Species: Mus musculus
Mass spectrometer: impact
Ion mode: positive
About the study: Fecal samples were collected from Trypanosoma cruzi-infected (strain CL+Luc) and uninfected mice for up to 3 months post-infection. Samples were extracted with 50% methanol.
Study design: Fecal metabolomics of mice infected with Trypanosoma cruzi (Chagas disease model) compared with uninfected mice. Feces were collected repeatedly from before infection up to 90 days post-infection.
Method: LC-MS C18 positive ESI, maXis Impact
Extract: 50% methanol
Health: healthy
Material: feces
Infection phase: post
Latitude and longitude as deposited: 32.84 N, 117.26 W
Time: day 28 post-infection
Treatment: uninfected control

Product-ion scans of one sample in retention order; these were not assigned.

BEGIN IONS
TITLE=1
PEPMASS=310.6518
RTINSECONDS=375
266.037 100
248.027 51
238.043 29
240.058 28
220.032 24
230.016 20
204.037 16
202.022 15
284.047 15
186.027 14
222.047 14
123.048 12
145.105 10
184.011 10
159.121 8
105.075 8
199.152 8
267.041 7
157.106 7
133.107 6
147.122 6
107.091 6
END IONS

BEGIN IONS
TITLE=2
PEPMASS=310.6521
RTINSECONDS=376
266.037 100
248.027 55
238.041 44
220.032 26
222.048 25
240.058 24
230.016 24
202.022 21
204.037 17
186.027 16
123.049 15
284.047 12
145.106 11
147.121 10
199.153 10
184.012 9
267.041 9
107.090 9
159.121 9
213.168 8
254.206 8
119.091 7
END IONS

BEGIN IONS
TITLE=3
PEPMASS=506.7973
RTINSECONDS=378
355.265 100
266.037 94
357.280 50
248.027 47
449.259 33
447.242 29
356.271 26
230.016 21
267.039 21
429.230 17
247.173 16
505.284 16
284.046 15
465.253 14
135.121 14
431.252 14
149.137 13
467.273 13
93.076 11
358.288 11
131.076 10
201.168 10
END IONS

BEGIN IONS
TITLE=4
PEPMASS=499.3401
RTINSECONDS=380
499.340 100
497.310 85
497.806 28
461.293 22
461.797 12
496.312 5
333.246 4
END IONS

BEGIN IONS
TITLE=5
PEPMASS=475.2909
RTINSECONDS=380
475.290 100
449.260 49
431.248 46
439.283 31
467.269 26
149.100 24
306.281 22
240.103 20
413.237 19
184.078 18
337.206 16
439.785 14
473.324 12
450.270 12
447.240 11
131.077 11
121.107 10
147.123 9
189.129 9
337.273 8
201.100 8
230.119 8
END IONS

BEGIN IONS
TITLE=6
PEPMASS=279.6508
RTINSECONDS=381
184.077 100
125.005 66
225.134 31
240.102 29
93.076 28
180.962 27
154.945 24
107.090 23
136.936 22
104.111 21
86.103 20
216.983 20
181.028 19
198.971 18
91.059 18
81.075 16
162.949 15
121.106 14
118.925 13
135.121 12
109.106 12
133.105 12
END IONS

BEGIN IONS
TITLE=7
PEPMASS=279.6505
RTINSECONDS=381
184.078 100
125.005 53
225.135 34
86.103 29
93.075 25
154.946 25
180.962 23
95.091 22
198.971 21
172.959 21
216.978 19
107.091 18
136.935 18
131.008 18
190.965 18
104.114 18
240.101 18
112.997 16
109.105 14
177.091 14
79.057 13
81.076 13
END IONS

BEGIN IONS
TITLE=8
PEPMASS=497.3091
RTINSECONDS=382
497.310 100
495.305 27
461.294 25
184.077 22
333.243 14
131.075 10
461.791 9
367.220 7
449.263 7
431.249 7
230.121 6
479.317 6
353.206 5
133.106 5
161.137 5
187.154 4
209.120 4
173.139 4
357.286 4
317.251 4
413.246 4
457.242 4
END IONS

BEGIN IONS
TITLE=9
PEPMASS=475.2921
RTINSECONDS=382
475.291 100
337.279 67
449.260 47
431.247 33
439.284 26
306.282 22
149.099 21
473.328 21
337.208 19
413.235 19
184.078 17
467.269 17
240.104 15
450.263 14
147.120 13
447.243 11
201.100 10
395.228 10
468.273 10
107.088 9
439.781 9
189.131 9
END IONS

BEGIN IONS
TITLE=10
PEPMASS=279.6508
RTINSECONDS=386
184.078 100
104.112 49
180.962 28
125.004 27
154.946 25
136.936 23
112.996 23
198.973 20
216.982 19
86.102 19
131.007 18
172.957 16
228.983 15
162.951 14
210.973 13
149.017 13
190.966 11
118.925 10
139.037 9
192.962 8
240.103 7
166.068 6
END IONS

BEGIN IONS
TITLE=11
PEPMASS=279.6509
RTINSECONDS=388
184.078 100
104.112 47
180.961 30
136.936 29
198.972 27
154.946 27
112.996 24
86.102 23
172.956 22
216.983 22
125.004 20
131.006 20
228.982 14
162.950 12
190.967 10
81.075 10
149.016 10
95.090 9
210.972 9
258.048 8
166.067 7
192.961 6
END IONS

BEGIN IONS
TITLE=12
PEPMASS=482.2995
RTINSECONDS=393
482.300 100
446.288 32
446.790 16
149.101 10
308.297 10
131.075 7
230.121 6
184.079 6
189.133 5
479.275 5
201.098 5
463.286 5
126.027 5
447.298 4
269.156 4
203.146 4
259.138 3
480.344 3
309.304 3
331.222 3
288.162 3
132.078 3
END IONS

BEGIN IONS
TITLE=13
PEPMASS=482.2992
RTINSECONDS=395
482.298 100
446.289 27
446.790 12
308.296 11
230.122 7
131.076 7
149.100 6
201.103 5
184.080 4
479.281 4
447.295 4
463.291 4
104.113 3
480.284 3
333.242 3
480.331 3
259.142 3
133.106 3
145.108 3
185.136 3
181.082 2
315.238 2
END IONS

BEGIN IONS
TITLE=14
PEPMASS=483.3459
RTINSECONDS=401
483.347 100
481.331 11
333.241 2
441.339 1
463.283 1
184.078 1
232.152 1
423.320 1
149.100 1
163.081 1
464.287 1
397.273 1
308.304 1
225.160 1
END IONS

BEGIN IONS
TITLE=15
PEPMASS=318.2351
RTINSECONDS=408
95.092 100
107.091 50
109.106 48
133.107 41
135.123 38
83.092 38
81.076 34
119.089 32
147.120 31
93.073 30
231.098 29
123.123 28
END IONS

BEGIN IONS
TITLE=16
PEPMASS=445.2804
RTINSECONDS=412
445.280 100
149.101 28
201.100 23
189.132 22
409.271 20
409.772 18
230.122 15
174.095 13
194.111 12
259.142 11
181.084 11
135.121 11
159.122 10
161.137 10
223.130 10
151.080 9
147.120 9
175.117 9
109.105 8
95.091 8
154.082 7
173.089 7
END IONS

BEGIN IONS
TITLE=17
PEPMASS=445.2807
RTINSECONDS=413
445.280 100
409.271 26
149.100 24
230.121 15
201.100 13
181.085 12
189.131 10
409.770 10
194.112 9
322.169 9
232.135 8
159.121 7
160.062 7
276.161 6
147.121 6
174.091 6
173.089 6
95.091 5
425.345 5
121.107 5
81.077 5
109.108 5
END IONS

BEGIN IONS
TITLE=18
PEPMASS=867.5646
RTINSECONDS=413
867.566 100
795.547 2
131.074 1
796.542 1
END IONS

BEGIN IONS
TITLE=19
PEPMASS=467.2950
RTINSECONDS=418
467.294 100
465.298 33
149.102 12
292.300 7
337.207 6
189.128 6
117.098 5
355.211 5
427.290 4
331.173 3
87.051 3
438.283 3
447.259 3
135.120 3
315.229 3
END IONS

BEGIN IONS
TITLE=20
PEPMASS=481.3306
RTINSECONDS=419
481.330 100
317.246 7
224.095 6
104.113 6
184.077 6
125.004 4
318.255 4
479.315 3
343.227 2
479.288 2
165.097 2
187.039 2
315.230 2
445.279 2
181.031 1
166.098 1
240.101 1
478.271 1
81.076 1
205.127 1
355.224 1
105.076 1
END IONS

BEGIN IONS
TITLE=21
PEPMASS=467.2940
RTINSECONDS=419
467.294 100
465.298 18
149.102 10
427.290 9
355.214 7
438.289 6
292.305 5
337.207 5
411.368 5
145.107 5
155.016 5
189.133 4
148.104 4
438.788 4
END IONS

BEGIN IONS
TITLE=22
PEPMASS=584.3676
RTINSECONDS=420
584.367 100
548.358 30
548.858 18
131.075 12
549.362 8
103.081 4
230.119 3
201.099 2
259.142 2
519.341 2
548.291 1
581.432 1
327.180 1
81.037 1
299.146 1
END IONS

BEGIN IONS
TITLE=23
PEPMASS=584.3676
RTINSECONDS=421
584.366 100
548.356 26
548.858 16
131.075 12
549.358 8
230.120 3
259.139 2
549.860 2
103.081 2
288.163 2
201.103 2
581.439 2
519.330 1
117.097 1
194.110 1
89.067 1
189.117 1
327.182 1
END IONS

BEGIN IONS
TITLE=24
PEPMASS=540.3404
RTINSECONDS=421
540.339 100
504.329 29
504.831 19
131.075 11
505.335 6
230.120 3
201.100 3
132.077 3
259.142 2
103.082 2
117.095 2
451.276 2
503.302 1
END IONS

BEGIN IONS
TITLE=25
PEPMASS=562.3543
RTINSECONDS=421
562.353 100
526.341 31
526.846 18
131.075 9
527.348 7
201.100 4
259.143 3
230.120 3
527.850 2
132.079 2
497.328 1
133.107 1
403.237 1
189.112 1
END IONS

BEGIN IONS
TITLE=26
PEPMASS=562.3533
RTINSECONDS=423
562.352 100
526.341 26
526.842 15
131.075 12
527.348 6
230.120 3
201.099 3
497.317 2
527.840 2
259.138 2
117.093 1
559.341 1
443.268 1
491.311 1
175.139 1
560.325 1
515.303 1
END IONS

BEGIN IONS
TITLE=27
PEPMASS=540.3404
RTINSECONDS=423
540.341 100
504.329 20
504.830 10
131.075 7
505.327 4
117.095 2
230.119 2
497.352 1
181.087 1
433.263 1
103.080 1
223.129 1
259.142 1
403.239 1
505.834 1
451.267 1
201.101 1
511.332 1
389.236 1
89.065 1
429.285 1
END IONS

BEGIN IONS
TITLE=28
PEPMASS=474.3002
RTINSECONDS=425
474.302 100
438.291 41
438.793 16
201.102 8
131.073 6
165.092 5
439.301 5
194.114 4
259.142 4
109.107 3
439.798 3
223.132 3
189.168 2
181.086 2
139.028 2
451.277 2
281.149 2
230.122 2
153.072 2
331.219 2
263.129 2
103.080 2
END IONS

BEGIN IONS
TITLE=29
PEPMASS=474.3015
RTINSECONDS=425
474.301 100
438.290 37
438.794 21
131.077 7
230.121 6
439.296 5
201.099 5
194.111 3
174.096 3
165.093 3
259.140 2
288.159 2
109.106 2
181.087 2
427.214 2
223.130 2
173.089 2
281.147 2
147.124 2
133.105 2
451.282 2
145.074 2
END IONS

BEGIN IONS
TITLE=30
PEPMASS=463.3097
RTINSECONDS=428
151.080 100
131.075 26
152.084 11
451.277 11
123.085 9
191.111 8
149.102 8
403.232 7
177.096 6
433.267 6
315.231 5
109.106 5
461.267 5
415.254 4
END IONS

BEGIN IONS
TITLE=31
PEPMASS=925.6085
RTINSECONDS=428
922.010 100
925.608 46
923.013 28
924.016 5
END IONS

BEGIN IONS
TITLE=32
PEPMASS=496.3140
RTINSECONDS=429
496.315 100
460.299 8
467.817 4
460.812 4
155.016 4
124.045 4
467.304 3
449.256 3
487.330 3
184.078 3
371.234 2
447.262 2
117.096 2
494.299 2
494.325 2
149.138 2
109.104 2
389.225 2
165.095 2
135.122 2
315.230 2
104.114 2
END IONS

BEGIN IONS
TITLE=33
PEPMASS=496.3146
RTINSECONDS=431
496.314 100
467.314 5
467.813 3
449.263 2
331.177 2
117.097 2
155.016 2
460.300 2
494.352 2
124.044 2
447.258 2
331.214 2
389.217 2
98.987 2
431.243 2
184.073 1
451.270 1
121.105 1
104.113 1
175.135 1
460.809 1
435.256 1
END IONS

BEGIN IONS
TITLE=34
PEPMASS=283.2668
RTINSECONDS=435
135.122 100
107.091 93
149.138 89
121.106 86
95.091 86
93.076 83
83.091 80
97.106 67
97.070 57
109.106 54
81.076 48
69.076 46
163.153 45
139.117 39
111.086 35
79.061 30
177.168 29
125.101 27
153.132 26
191.184 24
123.121 23
111.122 20
END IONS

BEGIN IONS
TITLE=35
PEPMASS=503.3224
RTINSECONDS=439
503.323 100
467.312 47
467.813 24
468.315 7
501.359 5
131.076 5
201.102 3
501.322 3
500.379 3
468.818 3
194.111 2
230.120 2
327.184 2
117.094 2
END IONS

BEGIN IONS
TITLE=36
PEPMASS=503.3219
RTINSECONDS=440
503.322 100
467.312 40
467.815 27
468.315 7
131.075 6
501.350 5
117.096 3
230.123 2
500.371 2
END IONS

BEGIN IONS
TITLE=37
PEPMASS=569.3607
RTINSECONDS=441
569.362 100
533.350 3
117.094 2
142.943 2
477.270 2
175.137 2
165.097 1
535.310 1
419.227 1
103.046 1
533.852 1
540.857 1
99.086 1
361.188 1
540.359 1
233.179 1
371.247 1
131.074 1
420.241 1
303.150 1
157.130 1
389.255 1
END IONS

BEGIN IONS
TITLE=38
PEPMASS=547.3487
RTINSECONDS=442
547.348 100
511.335 3
184.078 3
511.836 2
523.332 2
433.244 2
518.853 2
375.201 2
491.287 2
518.347 2
117.098 2
103.044 2
545.363 1
505.327 1
487.276 1
104.113 1
175.136 1
317.165 1
131.077 1
545.309 1
389.257 1
233.178 1
END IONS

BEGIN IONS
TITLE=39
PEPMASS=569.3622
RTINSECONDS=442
569.362 100
540.360 4
540.862 3
533.350 3
361.191 3
165.095 3
533.853 2
117.096 2
131.074 2
175.138 1
477.274 1
103.044 1
205.112 1
534.339 1
142.947 1
535.307 1
419.221 1
99.087 1
180.079 1
255.160 1
81.077 1
420.233 1
END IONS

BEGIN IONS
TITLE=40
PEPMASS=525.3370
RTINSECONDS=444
525.334 100
184.078 25
104.112 5
496.333 4
489.836 3
496.835 2
489.329 2
341.310 2
185.082 2
131.075 1
117.098 1
389.218 1
455.339 1
506.367 1
505.347 1
523.329 1
447.297 1
END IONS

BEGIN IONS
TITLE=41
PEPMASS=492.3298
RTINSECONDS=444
131.076 100
403.235 45
109.107 25
327.177 23
155.013 21
165.094 21
205.127 20
121.109 19
307.161 19
385.219 18
END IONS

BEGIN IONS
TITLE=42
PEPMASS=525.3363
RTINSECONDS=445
525.335 100
184.078 15
496.330 5
496.837 3
104.111 3
341.312 2
489.323 2
505.301 2
389.212 2
185.082 2
331.173 2
489.829 1
117.059 1
447.259 1
313.162 1
497.332 1
331.215 1
455.331 1
175.138 1
313.204 1
131.075 1
523.321 1
END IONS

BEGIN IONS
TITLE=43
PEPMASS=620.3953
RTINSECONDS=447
620.395 100
584.387 22
131.076 13
584.889 11
585.388 6
371.219 4
321.242 4
353.203 4
103.081 3
117.095 3
585.894 2
385.224 1
540.013 1
201.100 1
230.118 1
132.085 1
259.139 1
193.122 1
617.395 1
584.832 1
288.158 1
END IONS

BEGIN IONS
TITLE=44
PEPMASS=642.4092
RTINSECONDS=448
642.409 100
606.399 17
606.898 11
469.364 11
131.075 9
165.097 7
346.273 7
607.396 5
321.244 4
117.097 3
470.369 3
132.078 3
189.117 3
166.098 2
175.138 2
343.224 2
607.906 2
371.176 2
103.080 2
639.375 1
347.279 1
279.235 1
END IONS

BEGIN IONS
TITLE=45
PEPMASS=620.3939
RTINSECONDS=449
620.396 100
584.386 17
131.076 12
584.887 12
585.389 8
371.211 5
353.204 4
117.095 2
585.891 2
617.396 2
103.081 2
233.182 2
175.138 1
259.135 1
165.098 1
321.240 1
195.006 1
461.270 1
372.219 1
477.990 1
540.000 1
355.214 1
END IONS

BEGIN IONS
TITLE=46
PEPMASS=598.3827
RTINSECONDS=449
598.383 100
562.371 15
562.873 14
131.076 9
563.372 5
279.235 2
569.388 2
562.817 2
259.143 2
563.880 1
103.078 1
201.103 1
117.098 1
189.115 1
133.090 1
327.186 1
595.365 1
529.305 1
175.143 1
462.270 1
132.081 1
107.089 1
END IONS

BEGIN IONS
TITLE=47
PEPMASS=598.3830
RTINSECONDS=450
598.383 100
562.372 13
562.874 7
131.075 5
117.098 3
563.372 3
175.137 2
99.086 2
189.116 2
313.199 1
569.884 1
103.080 1
279.235 1
462.284 1
81.037 1
569.384 1
429.290 1
259.144 1
233.180 1
595.361 1
157.106 1
570.384 1
END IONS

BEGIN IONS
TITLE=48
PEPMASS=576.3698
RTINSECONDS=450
576.368 100
540.361 18
540.859 13
131.076 9
541.362 5
117.097 4
175.139 3
403.235 2
230.121 2
201.103 2
573.372 1
255.157 1
132.079 1
189.120 1
277.222 1
389.254 1
511.344 1
END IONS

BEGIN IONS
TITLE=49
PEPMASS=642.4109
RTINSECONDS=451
642.408 100
606.396 4
175.138 3
131.073 3
117.096 3
469.366 3
165.096 2
391.197 2
606.899 2
613.916 2
613.409 2
623.359 2
157.131 2
233.177 2
607.405 2
99.085 2
333.153 1
389.252 1
449.234 1
103.045 1
279.234 1
640.430 1
END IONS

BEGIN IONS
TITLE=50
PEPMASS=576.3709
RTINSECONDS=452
576.369 100
540.358 7
540.857 5
131.074 4
541.360 2
117.096 2
175.138 2
547.367 1
573.370 1
433.242 1
103.081 1
157.126 1
375.205 1
87.049 1
574.370 1
541.875 1
99.088 1
103.044 1
549.327 1
559.336 1
201.100 1
173.140 1
END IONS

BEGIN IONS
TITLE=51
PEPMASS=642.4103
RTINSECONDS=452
642.409 100
175.136 4
117.095 3
613.399 3
606.901 3
606.394 2
233.180 2
613.908 2
469.369 2
103.044 2
606.870 2
333.153 2
165.095 1
565.321 1
614.409 1
313.202 1
115.081 1
131.075 1
507.277 1
275.110 1
279.237 1
391.196 1
END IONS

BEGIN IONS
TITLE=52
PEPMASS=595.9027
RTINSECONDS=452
117.096 100
562.373 87
562.873 79
175.136 76
569.380 55
593.351 54
361.189 47
233.179 45
419.229 43
99.086 39
131.074 36
592.402 34
103.044 34
535.310 31
477.266 29
313.197 26
569.884 26
186.130 23
563.380 21
157.126 21
478.273 20
255.157 19
END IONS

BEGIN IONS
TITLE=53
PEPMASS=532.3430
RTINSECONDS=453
532.343 100
496.333 39
496.835 28
131.075 9
497.335 8
403.231 3
497.844 2
103.081 2
117.095 2
END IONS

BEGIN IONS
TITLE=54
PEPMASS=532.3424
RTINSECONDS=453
532.343 100
496.332 45
496.834 26
497.333 10
131.075 5
END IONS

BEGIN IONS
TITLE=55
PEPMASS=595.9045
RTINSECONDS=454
117.096 100
569.378 79
175.137 64
562.367 57
419.226 54
569.878 53
593.347 51
361.188 46
103.045 45
477.270 40
131.076 36
233.179 33
592.398 31
570.394 31
535.308 31
592.898 29
87.049 27
563.376 27
593.295 25
371.246 24
157.127 23
331.216 20
END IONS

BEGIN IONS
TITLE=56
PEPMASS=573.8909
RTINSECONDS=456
117.095 100
547.368 94
433.238 65
103.043 64
276.067 63
175.139 57
549.330 52
491.283 42
547.866 39
540.860 36
253.221 35
375.202 33
115.081 33
87.051 32
99.086 31
570.882 30
235.213 26
389.250 25
540.340 24
245.123 23
161.088 23
313.202 23
END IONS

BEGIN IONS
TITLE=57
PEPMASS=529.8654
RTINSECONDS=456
496.332 100
496.834 39
131.074 16
497.331 11
117.096 6
103.082 5
194.110 4
END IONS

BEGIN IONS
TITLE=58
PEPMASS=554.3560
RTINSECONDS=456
554.355 100
145.089 7
518.352 5
313.276 4
117.095 3
525.353 3
131.076 3
518.850 3
175.136 2
157.127 2
525.854 2
142.943 1
87.049 1
331.180 1
103.044 1
99.086 1
117.060 1
519.345 1
507.341 1
314.284 1
END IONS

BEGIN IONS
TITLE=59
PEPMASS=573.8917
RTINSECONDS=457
547.364 100
103.044 77
117.096 75
433.244 73
276.066 64
131.076 56
375.205 56
570.387 51
175.137 50
547.865 45
491.284 43
549.331 42
235.211 38
540.369 38
331.213 34
115.080 32
233.181 31
540.854 31
415.231 29
571.329 27
87.051 26
447.296 26
END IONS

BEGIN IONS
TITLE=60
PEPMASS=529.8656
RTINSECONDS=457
496.333 100
496.835 45
131.076 21
117.097 14
497.333 8
527.361 8
327.184 6
201.100 5
175.138 5
331.213 5
END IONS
